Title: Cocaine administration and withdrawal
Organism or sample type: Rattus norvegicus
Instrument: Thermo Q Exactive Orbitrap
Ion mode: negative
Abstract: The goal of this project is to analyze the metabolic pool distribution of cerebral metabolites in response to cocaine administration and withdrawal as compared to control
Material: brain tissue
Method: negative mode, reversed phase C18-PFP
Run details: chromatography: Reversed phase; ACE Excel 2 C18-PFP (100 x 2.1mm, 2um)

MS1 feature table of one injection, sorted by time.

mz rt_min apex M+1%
380.1 0.54 1.5e4 17
339.0 0.54 9.1e3 -
356.0 0.54 6.5e3 -
205.0 0.55 2.2e4 13
298.0 0.55 2.1e4 -
304.1 0.55 1.8e4 15
340.0 0.55 1.3e4 -
241.1 0.55 8.4e3 -
127.0 0.55 8.3e3 -
191.0 0.55 8.2e3 -
185.0 0.56 1.6e4 -
167.0 0.56 8.3e3 20
579.0 0.57 2.7e4 20
163.0 0.58 7.2e3 -
169.1 0.58 6.0e3 -
131.0 0.59 4.2e4 -
115.0 0.59 3.9e4 -
129.0 0.59 3.8e4 -
528.7 0.59 3.8e4 16
560.0 0.59 3.3e4 -
488.6 0.59 3.2e4 -
153.0 0.59 2.2e4 -
562.4 0.59 1.9e4 -
593.7 0.59 1.7e4 -
103.0 0.59 1.4e4 -
552.2 0.59 1.4e4 -
231.2 0.59 1.0e4 -
538.5 0.59 7.8e3 -
243.0 0.60 4.0e4 -
289.1 0.60 3.5e4 -
386.9 0.60 2.8e4 -
161.1 0.60 2.7e4 -
232.1 0.60 2.0e4 -
199.1 0.60 1.9e4 -
552.7 0.60 1.8e4 -
130.1 0.60 1.5e4 -
229.1 0.60 1.5e4 -
601.1 0.60 1.3e4 -
461.0 0.60 9.6e3 -
326.9 0.60 8.5e3 -
85.0 0.60 8.5e3 -
155.1 0.60 8.0e3 -
175.0 0.60 4.0e4 -
770.6 0.60 3.5e4 -
812.8 0.60 3.2e4 -
573.9 0.60 2.3e4 -
616.7 0.60 1.9e4 -
372.0 0.60 1.3e4 -
203.2 0.60 1.2e4 -
832.4 0.60 1.1e4 -
354.1 0.60 6.5e3 -
340.9 0.60 6.2e3 -
286.1 0.60 5.5e3 -
702.0 0.61 3.8e4 -
757.8 0.61 3.7e4 -
617.9 0.61 3.7e4 -
800.9 0.61 3.5e4 -
898.7 0.61 3.2e4 87
378.1 0.61 3.1e4 -
378.9 0.61 3.0e4 -
777.5 0.61 2.9e4 -
475.8 0.61 2.8e4 -
312.1 0.61 2.8e4 -
856.8 0.61 2.8e4 -
715.8 0.61 2.4e4 -
951.6 0.61 2.2e4 -
862.9 0.61 1.7e4 -
714.9 0.61 1.6e4 -
524.8 0.61 1.6e4 -
734.6 0.61 1.6e4 -
593.0 0.61 1.6e4 -
940.9 0.61 1.5e4 -
930.8 0.61 1.4e4 -
576.0 0.61 1.3e4 -
789.8 0.61 1.2e4 -
820.0 0.61 1.1e4 -
148.1 0.61 1.1e4 -
778.9 0.61 1.0e4 -
803.9 0.61 9.8e3 -
699.8 0.61 8.9e3 -
860.7 0.61 8.8e3 -
961.8 0.61 8.4e3 -
780.9 0.61 6.3e3 -
998.7 0.61 5.8e3 -
702.8 0.62 4.1e4 -
604.0 0.62 3.9e4 -
843.9 0.62 3.6e4 -
745.8 0.62 3.6e4 58
610.0 0.62 3.4e4 -
113.1 0.62 3.1e4 -
750.9 0.62 3.0e4 -
660.9 0.62 2.8e4 -
938.9 0.62 2.6e4 42
799.9 0.62 2.6e4 -
463.2 0.62 2.4e4 -
652.2 0.62 2.4e4 -
984.1 0.62 2.4e4 -
842.8 0.62 2.3e4 -
937.8 0.62 2.2e4 -
971.2 0.62 2.2e4 38
947.8 0.62 2.2e4 39
764.9 0.62 2.0e4 -
111.1 0.62 1.9e4 -
613.7 0.62 1.8e4 -
895.9 0.62 1.5e4 -
722.0 0.62 1.5e4 -
592.0 0.62 1.5e4 -
469.2 0.62 1.4e4 -
990.0 0.62 1.3e4 -
853.9 0.62 1.3e4 -
891.9 0.62 1.3e4 -
822.0 0.62 1.2e4 -
265.1 0.62 9.9e3 -
816.9 0.62 8.3e3 -
839.8 0.62 4.0e4 24
257.3 0.62 3.7e4 -
871.8 0.62 3.2e4 -
928.9 0.62 3.2e4 -
610.7 0.62 3.0e4 -
688.9 0.62 2.8e4 -
845.8 0.62 2.8e4 53
830.0 0.62 2.7e4 -
369.2 0.62 2.7e4 -
618.9 0.62 2.6e4 -
339.1 0.62 2.5e4 -
484.0 0.62 2.4e4 -
193.1 0.62 2.3e4 -
976.9 0.62 2.2e4 -
581.9 0.62 2.2e4 30
841.9 0.62 2.2e4 -
928.1 0.62 2.1e4 -
160.1 0.62 2.0e4 -
934.0 0.62 1.8e4 -
905.9 0.62 1.7e4 -
295.1 0.62 1.7e4 -
228.1 0.62 1.5e4 -
303.2 0.62 1.4e4 -
798.8 0.62 1.3e4 -
275.2 0.62 8.0e3 -
632.0 0.62 7.3e3 -
516.0 0.63 4.0e4 -
731.0 0.63 3.8e4 -
302.2 0.63 3.8e4 -
477.8 0.63 2.9e4 -
724.7 0.63 2.6e4 -
666.9 0.63 2.5e4 -
254.0 0.63 2.1e4 -
176.0 0.63 1.8e4 -
982.1 0.63 1.8e4 -
850.1 0.63 1.7e4 -
316.1 0.63 1.4e4 -
888.9 0.63 9.2e3 -
815.9 0.63 7.6e3 -
315.1 0.64 1.5e4 -
439.0 0.64 1.4e4 -
450.0 0.64 2.6e4 -
217.0 0.64 2.6e4 -
198.1 0.64 2.4e4 -
182.1 0.64 1.6e4 -
224.0 0.65 4.0e4 -
628.0 0.65 3.9e4 -
472.8 0.65 3.2e4 -
984.8 0.65 3.2e4 51
383.0 0.65 2.7e4 -
620.0 0.65 2.7e4 -
271.1 0.65 2.6e4 -
497.9 0.65 2.5e4 -
912.9 0.65 2.3e4 -
666.0 0.65 2.2e4 -
414.0 0.65 2.0e4 -
834.2 0.65 2.0e4 -
413.1 0.65 2.0e4 -
713.7 0.65 1.9e4 -
537.9 0.65 1.8e4 -
916.8 0.65 1.8e4 -
685.9 0.65 1.8e4 -
266.0 0.65 1.6e4 -
684.8 0.65 1.6e4 -
556.0 0.65 1.6e4 -
288.0 0.65 1.6e4 -
707.0 0.65 1.5e4 -
814.0 0.65 1.4e4 -
465.9 0.65 1.4e4 -
278.1 0.65 1.4e4 -
642.9 0.65 1.3e4 -
586.0 0.65 1.2e4 -
530.8 0.65 1.2e4 -
546.9 0.65 1.1e4 -
624.9 0.65 1.1e4 -
867.2 0.65 9.0e3 -
488.8 0.66 4.2e4 41
335.9 0.66 4.1e4 -
551.0 0.66 3.9e4 -
959.0 0.66 3.8e4 64
251.0 0.66 3.8e4 -
314.0 0.66 3.6e4 -
466.9 0.66 3.6e4 -
445.5 0.66 3.6e4 -
419.9 0.66 3.5e4 -
910.5 0.66 3.5e4 -
